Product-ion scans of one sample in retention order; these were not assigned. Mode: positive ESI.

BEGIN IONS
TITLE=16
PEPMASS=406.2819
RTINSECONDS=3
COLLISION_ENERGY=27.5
51.0330 20
77.0793 22
89.8891 19
129.0184 39
132.9624 21
164.9211 100
185.0812 62
242.9697 22
257.7241 22
347.6822 22
358.8768 24
379.0954 25
END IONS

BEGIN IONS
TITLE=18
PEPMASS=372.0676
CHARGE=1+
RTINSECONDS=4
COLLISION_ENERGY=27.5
56.0033 13
65.9822 63
65.9842 100
90.9770 15
97.0069 48
98.9846 37
131.8475 13
140.8706 13
174.9925 42
327.0776 31
END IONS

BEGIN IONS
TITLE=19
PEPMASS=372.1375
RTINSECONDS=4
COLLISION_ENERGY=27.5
59.8863 21
84.0269 20
90.9773 86
97.0072 100
98.9847 42
132.1713 22
174.9926 59
193.1906 19
240.0875 24
327.0791 90
END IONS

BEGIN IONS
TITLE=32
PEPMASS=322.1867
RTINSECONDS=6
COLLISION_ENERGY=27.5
61.0877 32
67.9497 30
97.0061 74
97.0087 70
107.9673 38
120.0944 34
157.0502 56
187.0971 100
223.7761 36
225.0187 40
280.2626 37
END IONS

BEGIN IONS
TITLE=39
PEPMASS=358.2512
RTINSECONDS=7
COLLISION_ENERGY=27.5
66.0353 43
66.0373 54
75.0763 8
91.0549 76
97.0067 33
104.9289 9
110.1297 8
117.9652 9
144.0919 9
149.0239 43
164.9209 100
166.1393 8
209.0816 8
210.8295 8
212.1120 10
215.0835 19
222.8796 43
231.9758 8
END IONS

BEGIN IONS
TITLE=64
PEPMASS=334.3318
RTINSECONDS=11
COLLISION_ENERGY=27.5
80.9486 38
97.0064 100
157.0895 33
164.9210 38
214.8124 36
241.9203 35
END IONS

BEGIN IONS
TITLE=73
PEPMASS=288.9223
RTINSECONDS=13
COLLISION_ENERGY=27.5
90.9773 100
97.0073 4
220.9350 20
END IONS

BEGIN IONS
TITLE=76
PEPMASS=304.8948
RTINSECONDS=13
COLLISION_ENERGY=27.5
90.9773 100
97.0081 4
168.9669 2
236.9074 2
END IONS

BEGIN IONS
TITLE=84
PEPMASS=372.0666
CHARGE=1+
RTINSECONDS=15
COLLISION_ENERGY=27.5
52.9708 11
65.9859 35
65.9878 100
77.9504 10
90.9773 28
91.0582 13
97.0069 48
98.9848 37
114.0348 10
120.8940 12
126.9346 10
138.0063 11
141.1363 11
174.9931 16
269.1684 12
327.0806 13
329.1779 12
END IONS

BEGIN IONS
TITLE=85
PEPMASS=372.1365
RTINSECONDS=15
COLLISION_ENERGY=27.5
90.9774 48
97.0081 100
98.9849 92
112.8445 24
158.1466 25
174.9925 35
191.0725 26
219.8479 27
308.6866 23
327.0786 57
353.8066 33
END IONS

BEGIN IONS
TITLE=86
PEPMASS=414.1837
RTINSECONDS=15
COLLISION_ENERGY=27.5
60.9719 25
74.9195 18
90.9774 41
97.0064 90
164.9208 38
327.0788 100
366.2649 21
369.1262 31
END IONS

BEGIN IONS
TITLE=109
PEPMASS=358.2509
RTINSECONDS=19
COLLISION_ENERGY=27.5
53.0022 10
90.9772 15
91.0550 100
97.0071 31
137.9280 11
149.0236 50
164.9208 92
191.0701 11
215.0836 33
222.8797 29
275.1422 11
289.9294 10
309.8788 9
352.0009 9
END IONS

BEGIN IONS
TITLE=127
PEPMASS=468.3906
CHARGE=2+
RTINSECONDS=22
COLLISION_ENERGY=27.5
66.3133 13
66.3147 69
66.3167 24
67.4164 12
80.9486 17
89.0604 77
97.0071 33
113.5602 13
128.9539 45
133.0863 100
141.6386 12
149.1175 16
164.9208 17
177.1126 37
195.1230 20
216.9236 17
283.1756 54
934.6697 15
END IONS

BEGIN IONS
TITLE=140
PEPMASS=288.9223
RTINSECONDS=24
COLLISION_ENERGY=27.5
90.9773 100
220.9348 16
END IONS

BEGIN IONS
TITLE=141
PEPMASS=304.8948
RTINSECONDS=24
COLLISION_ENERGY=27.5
90.9773 100
97.0070 5
END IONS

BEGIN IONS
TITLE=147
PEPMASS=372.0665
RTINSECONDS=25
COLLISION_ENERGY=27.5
65.9872 25
65.9891 100
90.9773 25
97.0058 18
97.0089 23
98.9848 13
100.8987 12
162.1999 10
167.0151 10
174.9930 16
265.3234 12
272.9422 12
318.0968 13
321.9367 10
327.0786 28
END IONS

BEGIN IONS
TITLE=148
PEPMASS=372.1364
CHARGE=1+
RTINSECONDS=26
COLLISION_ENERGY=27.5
76.9144 27
83.9809 27
90.9773 77
97.0069 87
98.9847 84
106.0319 35
118.0303 27
167.0274 34
174.9928 57
177.9017 33
237.8775 34
249.7487 33
280.7818 35
281.3527 38
324.0164 35
327.0782 100
END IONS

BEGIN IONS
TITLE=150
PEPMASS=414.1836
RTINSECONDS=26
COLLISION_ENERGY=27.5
53.9581 20
90.9774 49
93.0932 22
97.0060 96
97.0094 48
129.1661 21
164.9210 41
327.0784 100
353.6695 31
369.1264 34
402.0163 25
406.2212 26
409.3066 25
END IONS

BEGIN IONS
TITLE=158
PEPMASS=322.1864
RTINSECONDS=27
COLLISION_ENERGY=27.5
88.9701 26
97.0067 60
107.9671 33
187.0967 100
312.9244 26
END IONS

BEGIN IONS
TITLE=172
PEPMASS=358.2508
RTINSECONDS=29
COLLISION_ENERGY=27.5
90.9773 15
91.0549 78
97.0071 34
99.9307 9
138.0171 9
145.0201 10
149.0238 47
164.9209 100
193.1234 10
205.9333 10
215.0837 26
222.8796 46
231.1618 10
232.9085 21
275.1413 12
280.7240 10
287.9609 10
343.1123 10
END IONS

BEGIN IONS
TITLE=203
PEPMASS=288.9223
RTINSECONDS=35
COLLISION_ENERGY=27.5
57.0708 2
66.0008 15
90.9773 100
97.0084 4
220.9349 19
END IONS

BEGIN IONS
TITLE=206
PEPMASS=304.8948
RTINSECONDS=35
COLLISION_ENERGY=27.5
65.8881 14
65.8900 5
90.9773 100
97.0059 5
164.9206 3
END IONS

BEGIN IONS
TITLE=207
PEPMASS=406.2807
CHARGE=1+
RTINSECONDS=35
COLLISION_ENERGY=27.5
82.9457 27
90.9775 31
97.0068 100
164.9211 80
185.0811 47
END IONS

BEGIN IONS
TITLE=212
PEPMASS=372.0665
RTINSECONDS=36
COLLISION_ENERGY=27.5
52.9782 22
89.9270 22
90.9773 62
97.0063 100
98.9848 93
109.9964 24
125.9698 20
132.9796 26
174.9928 28
243.8048 25
254.7543 23
267.1258 28
327.0788 56
END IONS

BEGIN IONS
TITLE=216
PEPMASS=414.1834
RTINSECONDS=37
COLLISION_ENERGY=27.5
71.9395 23
80.9487 42
83.9962 21
90.9773 58
97.0071 76
102.0885 20
164.9207 46
175.0287 26
196.0578 22
261.7600 24
293.3205 24
310.8071 25
327.0790 100
369.1252 37
END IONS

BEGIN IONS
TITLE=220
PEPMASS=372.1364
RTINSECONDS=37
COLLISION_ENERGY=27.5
62.0656 18
77.0073 18
82.9456 24
86.8714 19
90.9773 100
94.0782 20
97.0084 53
98.9847 57
174.9925 38
204.1007 19
245.8667 23
251.0007 33
327.0798 39
344.7066 25
END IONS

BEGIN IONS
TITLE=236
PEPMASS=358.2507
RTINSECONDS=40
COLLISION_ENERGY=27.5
75.9606 11
80.9486 20
90.9778 11
91.0549 100
97.0080 31
100.8586 12
149.0238 40
164.9209 97
215.0834 34
222.8793 50
275.1413 17
348.7451 13
END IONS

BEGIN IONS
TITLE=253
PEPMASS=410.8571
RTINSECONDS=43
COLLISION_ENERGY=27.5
59.0506 22
63.9287 21
80.9486 31
97.0065 74
155.8822 28
169.1568 26
274.1471 29
327.0783 100
369.1265 36
END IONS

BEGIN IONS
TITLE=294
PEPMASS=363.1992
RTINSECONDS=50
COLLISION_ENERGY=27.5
66.0421 1
90.9773 44
158.9644 28
226.9519 3
363.1997 100
END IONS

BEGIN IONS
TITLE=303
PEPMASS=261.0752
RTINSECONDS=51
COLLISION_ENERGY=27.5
59.0500 8
80.9486 9
82.9457 27
83.0863 7
97.0068 7
135.0031 12
143.0643 9
199.0751 7
217.0858 10
217.1050 18
229.1054 6
243.1017 57
261.0755 100
END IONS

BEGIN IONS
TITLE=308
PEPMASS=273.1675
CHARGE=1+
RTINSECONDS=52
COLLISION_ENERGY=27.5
161.1005 1
273.1678 100
END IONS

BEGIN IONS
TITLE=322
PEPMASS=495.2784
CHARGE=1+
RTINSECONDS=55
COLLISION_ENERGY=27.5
55.0144 5
55.0296 3
55.0310 5
59.0501 4
82.9455 2
97.0058 3
97.0089 3
133.0863 2
172.1906 2
197.1675 1
248.1272 2
269.2142 1
277.7794 2
290.7084 2
301.7002 2
331.1045 4
431.1573 2
495.2788 100
END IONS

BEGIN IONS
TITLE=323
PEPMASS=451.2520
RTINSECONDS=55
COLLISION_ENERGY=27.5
83.0499 14
117.0105 10
135.0208 5
147.0208 4
165.0316 26
175.0159 10
231.0786 6
275.0683 9
313.1203 5
321.0294 9
331.1312 100
339.0401 12
369.1835 6
377.0923 39
387.1940 23
395.1029 44
433.1551 23
451.2525 21
END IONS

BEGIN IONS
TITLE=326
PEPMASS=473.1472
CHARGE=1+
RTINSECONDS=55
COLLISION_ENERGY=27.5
59.0500 2
80.9486 1
82.9457 1
97.0066 1
409.1759 38
417.0844 3
473.1477 100
END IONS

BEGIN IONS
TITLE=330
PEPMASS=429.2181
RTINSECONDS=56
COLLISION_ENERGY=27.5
59.0500 2
59.9469 1
80.9485 5
86.9559 1
97.0079 2
157.8922 1
236.0800 1
336.3942 1
358.0185 1
425.1432 1
429.2183 100
END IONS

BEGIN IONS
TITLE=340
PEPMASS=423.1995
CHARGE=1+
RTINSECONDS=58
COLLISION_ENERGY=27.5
423.1399 1
423.2000 100
423.2598 1
END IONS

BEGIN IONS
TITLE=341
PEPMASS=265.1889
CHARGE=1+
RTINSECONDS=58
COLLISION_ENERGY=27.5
80.9486 3
97.0070 1
181.0652 2
191.1047 1
265.1893 100
END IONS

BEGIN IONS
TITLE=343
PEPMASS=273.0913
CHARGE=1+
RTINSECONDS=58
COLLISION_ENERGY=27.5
97.0070 1
181.0892 1
255.1746 1
273.0917 100
END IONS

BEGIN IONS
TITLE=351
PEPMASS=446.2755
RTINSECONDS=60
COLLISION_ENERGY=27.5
59.0501 85
80.9485 46
82.9457 30
96.9225 100
97.0058 60
97.0089 63
103.0760 70
117.0910 28
132.0164 27
133.0865 37
286.8624 27
346.3571 30
356.3342 32
401.2098 55
440.6766 33
END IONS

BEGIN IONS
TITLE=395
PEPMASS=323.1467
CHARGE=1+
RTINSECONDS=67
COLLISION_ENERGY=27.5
80.9486 73
82.9456 6
97.0057 7
97.0089 9
118.0809 4
127.1691 4
134.0296 4
138.9067 8
150.9019 4
180.8948 7
196.8653 7
217.0855 4
251.1257 19
255.0993 5
323.1472 100
END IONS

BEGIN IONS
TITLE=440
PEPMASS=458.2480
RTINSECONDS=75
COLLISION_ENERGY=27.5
80.9487 32
90.9774 8
96.9222 8
97.0065 12
119.0861 29
164.9210 24
206.8946 15
222.8792 36
224.8764 24
280.8384 18
282.8348 14
301.0642 11
357.1275 100
390.4165 7
391.0658 7
417.1854 14
423.4235 7
423.8160 7
END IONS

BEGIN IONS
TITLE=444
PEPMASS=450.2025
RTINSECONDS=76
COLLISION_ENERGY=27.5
80.9486 9
82.9455 2
97.0057 2
97.0087 2
198.8622 3
409.1760 100
END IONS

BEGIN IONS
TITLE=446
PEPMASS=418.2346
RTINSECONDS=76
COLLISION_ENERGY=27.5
83.0498 4
96.9224 2
97.0059 10
97.0093 5
129.0551 4
147.0650 2
164.9208 4
175.0158 4
201.1125 12
231.0783 3
275.0683 5
331.1101 2
331.1310 100
387.1939 36
END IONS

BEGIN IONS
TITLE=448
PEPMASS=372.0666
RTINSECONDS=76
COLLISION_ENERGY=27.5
80.9487 66
97.0056 100
97.0089 99
98.9846 98
174.9921 56
275.2253 47
327.0776 69
340.3792 49
END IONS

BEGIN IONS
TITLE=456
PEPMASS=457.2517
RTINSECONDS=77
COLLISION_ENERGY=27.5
80.9486 73
97.0079 88
119.0862 31
145.8810 30
164.9210 65
222.8792 36
268.8989 35
300.0690 30
329.8154 34
356.1310 100
375.3817 33
END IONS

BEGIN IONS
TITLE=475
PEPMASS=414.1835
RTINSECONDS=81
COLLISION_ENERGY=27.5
80.9485 100
82.9457 53
88.0689 34
88.0763 45
88.1128 46
90.9775 47
97.0063 87
102.1281 35
103.0758 52
140.8156 37
158.9364 36
172.8026 39
175.8480 36
313.1214 54
327.0786 58
354.6623 41
369.1255 51
388.1399 39
END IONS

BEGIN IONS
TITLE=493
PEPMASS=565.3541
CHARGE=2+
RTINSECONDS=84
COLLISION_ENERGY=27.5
87.0449 9
88.7605 5
89.0604 26
97.0061 7
97.0092 8
105.0705 100
105.5072 5
121.0651 6
133.0864 18
147.0806 8
177.1127 7
269.1539 5
293.6938 5
364.8087 5
372.0150 5
758.1962 6
775.7141 6
939.5262 5
END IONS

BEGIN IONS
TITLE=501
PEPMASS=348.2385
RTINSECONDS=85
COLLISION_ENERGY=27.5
50.0186 8
67.0792 6
71.9525 8
82.9457 11
92.9016 8
96.9224 9
97.0061 15
97.0088 12
119.9937 8
164.9208 100
222.8796 34
229.9481 7
273.1913 7
289.9306 8
END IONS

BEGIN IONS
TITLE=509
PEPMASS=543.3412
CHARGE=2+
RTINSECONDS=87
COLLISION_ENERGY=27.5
87.0448 8
89.0604 30
97.0065 15
99.2002 6
105.0705 100
106.0738 9
106.2343 6
121.0651 11
133.0863 22
139.7820 6
164.9211 17
184.0742 6
225.1279 9
407.2749 6
485.0637 17
583.7805 6
675.1583 6
894.1318 6
END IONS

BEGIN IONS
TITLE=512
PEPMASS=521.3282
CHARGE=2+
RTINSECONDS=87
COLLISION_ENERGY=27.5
87.0447 6
89.0604 22
97.0066 13
105.0705 100
121.0656 6
131.0863 5
133.0864 28
163.7753 5
164.9213 5
177.1127 10
225.1288 7
251.8365 5
351.1043 6
364.8262 5
365.1803 5
423.6401 5
848.1180 5
990.4916 5
END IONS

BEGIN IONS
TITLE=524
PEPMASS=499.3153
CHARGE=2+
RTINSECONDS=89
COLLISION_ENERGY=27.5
80.9486 8
87.0449 9
89.0605 21
90.9774 25
97.0060 17
105.0705 100
121.0655 5
133.0865 22
158.9645 38
164.9211 14
177.1125 6
225.1275 7
226.9520 50
294.8799 9
394.9671 5
612.3967 6
674.5093 5
815.7989 5
END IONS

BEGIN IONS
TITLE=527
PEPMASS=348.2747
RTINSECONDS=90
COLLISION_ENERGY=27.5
82.9456 10
97.0086 11
115.0058 5
154.9885 6
164.9209 100
222.8798 29
316.1141 6
342.7073 7
END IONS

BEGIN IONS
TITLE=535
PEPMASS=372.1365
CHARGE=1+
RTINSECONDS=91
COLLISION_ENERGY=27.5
65.8931 100
80.9486 14
90.9774 17
92.0756 8
97.0075 37
98.9849 22
113.9171 7
174.9928 9
231.7345 8
308.7056 7
327.0788 15
END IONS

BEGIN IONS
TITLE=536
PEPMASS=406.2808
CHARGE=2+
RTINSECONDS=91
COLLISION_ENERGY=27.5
66.3989 100
66.4008 29
66.4022 21
80.9486 29
82.9456 27
90.9774 13
97.0059 24
97.0091 26
108.7748 13
121.0139 14
164.9210 73
166.8879 13
185.0813 48
222.8796 99
223.5996 12
321.8176 16
512.0766 15
567.1570 15
END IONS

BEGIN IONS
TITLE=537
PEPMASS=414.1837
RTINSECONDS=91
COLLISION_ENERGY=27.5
80.9485 52
80.9885 32
82.9456 37
90.9774 63
97.0055 33
97.0082 61
136.1603 33
164.9211 68
176.1055 32
181.9969 30
203.1277 33
232.8808 31
319.9981 29
327.0787 100
369.1255 34
END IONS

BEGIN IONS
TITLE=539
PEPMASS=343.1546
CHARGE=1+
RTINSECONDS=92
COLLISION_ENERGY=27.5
80.9486 33
90.9773 11
97.0079 8
105.0340 43
158.9644 4
163.0757 100
164.9206 13
240.2323 10
244.0930 3
306.8523 4
END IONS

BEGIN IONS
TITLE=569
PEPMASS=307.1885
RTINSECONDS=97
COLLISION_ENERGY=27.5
66.0446 20
90.9773 3
97.0070 5
164.9209 100
180.8948 4
220.1781 3
307.1887 22
END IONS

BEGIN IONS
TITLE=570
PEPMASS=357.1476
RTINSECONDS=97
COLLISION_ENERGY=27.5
52.9885 2
90.9773 21
97.0067 14
164.9209 3
180.8948 3
206.2394 2
210.0937 2
220.9350 14
222.9247 2
275.8613 2
300.0101 3
313.1810 3
357.1478 100
END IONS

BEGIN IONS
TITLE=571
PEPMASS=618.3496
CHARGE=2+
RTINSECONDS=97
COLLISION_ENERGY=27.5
97.0057 15
97.0089 12
101.0603 12
111.0447 27
129.0550 38
147.0655 16
164.9209 12
183.1021 29
201.1126 100
218.9202 9
228.1361 82
255.1592 10
288.9225 17
328.1890 21
329.1605 9
364.8102 9
401.2179 27
513.0312 9
END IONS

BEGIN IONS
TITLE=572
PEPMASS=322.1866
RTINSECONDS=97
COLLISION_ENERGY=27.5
62.9018 31
68.9511 32
72.9008 32
94.1165 31
97.0072 100
106.1147 34
110.8803 34
187.0970 93
317.6815 38
END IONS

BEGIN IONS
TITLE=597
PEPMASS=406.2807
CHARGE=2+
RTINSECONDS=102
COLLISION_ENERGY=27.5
65.9934 24
65.9953 100
71.6612 11
80.9486 16
83.5907 11
97.0082 37
160.0767 12
164.9208 45
185.0812 38
222.8796 46
234.4372 11
355.5275 11
408.2949 11
415.0820 12
459.8439 12
461.0675 11
748.7601 12
758.1884 14
END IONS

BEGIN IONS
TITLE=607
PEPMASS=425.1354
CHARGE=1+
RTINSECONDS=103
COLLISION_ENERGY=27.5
89.0603 6
90.9774 17
97.0071 8
118.0353 2
133.0861 3
144.1435 2
164.9211 9
182.9857 2
220.9354 13
230.0507 2
288.9219 3
306.8527 10
357.1477 100
365.1945 4
398.1742 5
417.2039 3
END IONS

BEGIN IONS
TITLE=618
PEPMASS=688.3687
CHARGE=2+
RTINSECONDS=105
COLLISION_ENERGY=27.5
97.0057 14
97.0086 10
101.0604 18
111.0446 25
129.0552 50
132.0448 9
133.0864 25
147.0658 29
183.1021 32
198.1025 19
201.1126 100
228.1365 17
255.1602 19
298.1551 25
323.1399 35
329.1603 20
358.8547 12
401.2184 21
END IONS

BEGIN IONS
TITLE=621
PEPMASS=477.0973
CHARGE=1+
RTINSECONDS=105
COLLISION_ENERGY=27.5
51.0474 6
55.0571 6
94.9687 6
97.0064 18
97.0294 7
111.0092 7
111.9559 8
164.9209 100
189.9359 6
203.7709 8
222.8798 15
357.1478 87
END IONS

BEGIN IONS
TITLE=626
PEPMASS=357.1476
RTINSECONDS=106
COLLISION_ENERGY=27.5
90.9774 27
97.0063 6
104.9232 2
164.9210 5
175.0161 5
220.9351 22
224.7555 3
231.0786 5
298.9023 3
357.1477 100
END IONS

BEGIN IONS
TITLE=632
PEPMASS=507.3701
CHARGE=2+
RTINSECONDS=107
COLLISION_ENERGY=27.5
71.0864 17
85.1018 9
87.0447 15
89.0604 99
90.9774 10
97.0062 18
97.0092 16
124.0810 17
133.0863 100
141.9846 8
149.1176 26
155.0994 13
175.8224 8
177.1125 52
199.1255 11
216.1844 9
306.8521 18
371.1634 11
END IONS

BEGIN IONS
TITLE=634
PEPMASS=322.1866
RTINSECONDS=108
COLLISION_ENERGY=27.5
80.9487 30
97.0055 69
97.0090 100
109.0176 28
144.1531 31
187.0966 47
201.9287 33
208.1338 43
212.9050 26
229.1812 44
229.1911 31
294.0171 34
END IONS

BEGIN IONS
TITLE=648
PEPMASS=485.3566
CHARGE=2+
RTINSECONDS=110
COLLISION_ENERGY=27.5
71.0863 17
80.0552 6
85.1019 16
87.0448 17
89.0604 100
90.0639 7
97.0060 7
97.0087 11
133.0863 94
149.1176 15
155.0994 8
164.9211 6
177.1126 37
199.1259 10
221.1392 11
232.9088 7
327.2013 7
357.1472 10
END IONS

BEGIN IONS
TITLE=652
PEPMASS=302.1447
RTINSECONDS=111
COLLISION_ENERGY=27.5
79.1056 3
80.9486 8
90.9773 5
97.0050 7
97.0083 13
104.0794 3
128.9759 4
141.8362 3
164.9211 9
165.9199 4
254.3116 3
302.1452 100
END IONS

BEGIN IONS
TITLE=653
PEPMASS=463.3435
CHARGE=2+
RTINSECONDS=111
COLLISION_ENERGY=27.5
66.3991 8
66.4009 37
71.0864 21
80.9488 6
85.1019 17
87.0447 14
89.0604 91
97.0083 13
124.0813 6
131.0707 7
133.0863 100
146.0940 8
149.1176 18
155.0991 6
164.9210 8
177.1126 41
199.1256 11
221.1387 10
END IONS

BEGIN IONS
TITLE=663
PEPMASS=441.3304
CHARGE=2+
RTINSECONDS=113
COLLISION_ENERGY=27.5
66.1716 36
66.1734 12
71.0864 27
85.1019 25
87.0448 15
89.0604 100
90.9773 45
97.0081 10
102.0681 9
107.0709 10
124.0814 10
131.0706 10
133.0862 94
149.1177 12
155.0993 10
158.9644 22
177.1125 47
199.1257 10
END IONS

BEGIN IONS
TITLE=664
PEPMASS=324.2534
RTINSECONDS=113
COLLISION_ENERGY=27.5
57.0708 7
81.0706 3
149.0237 100
167.0341 4
191.0706 9
205.0863 6
209.0812 11
307.2273 3
END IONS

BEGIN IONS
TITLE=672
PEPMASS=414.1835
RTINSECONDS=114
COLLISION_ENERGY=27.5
70.0063 36
82.9456 62
90.9773 81
97.0058 43
97.0086 77
102.1284 40
164.9209 47
220.9347 45
277.2153 36
317.8434 37
327.0790 100
350.9603 34
369.1259 43
409.8182 38
END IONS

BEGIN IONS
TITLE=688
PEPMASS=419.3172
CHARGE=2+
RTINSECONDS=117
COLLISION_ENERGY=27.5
66.3998 36
71.0864 41
85.1019 17
87.0447 6
89.0603 100
97.0060 7
102.0682 13
107.0707 9
121.1229 8
124.0810 7
131.0709 7
133.0863 92
149.1174 9
164.9204 23
177.1126 38
221.1385 10
224.8765 11
503.3071 7
END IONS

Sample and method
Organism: Homo sapiens
MS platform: Thermo Q Exactive Orbitrap
Preparation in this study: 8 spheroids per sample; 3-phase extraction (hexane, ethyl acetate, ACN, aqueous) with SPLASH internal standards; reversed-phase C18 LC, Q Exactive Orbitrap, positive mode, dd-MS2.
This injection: time: day 19; treatment: adipogenic differentiation cocktail; method: ACN phase; reversed phase C18; positive mode; strain: TERT-hWA; extract: ACN phase; material: Adipocyte spheroids
Project: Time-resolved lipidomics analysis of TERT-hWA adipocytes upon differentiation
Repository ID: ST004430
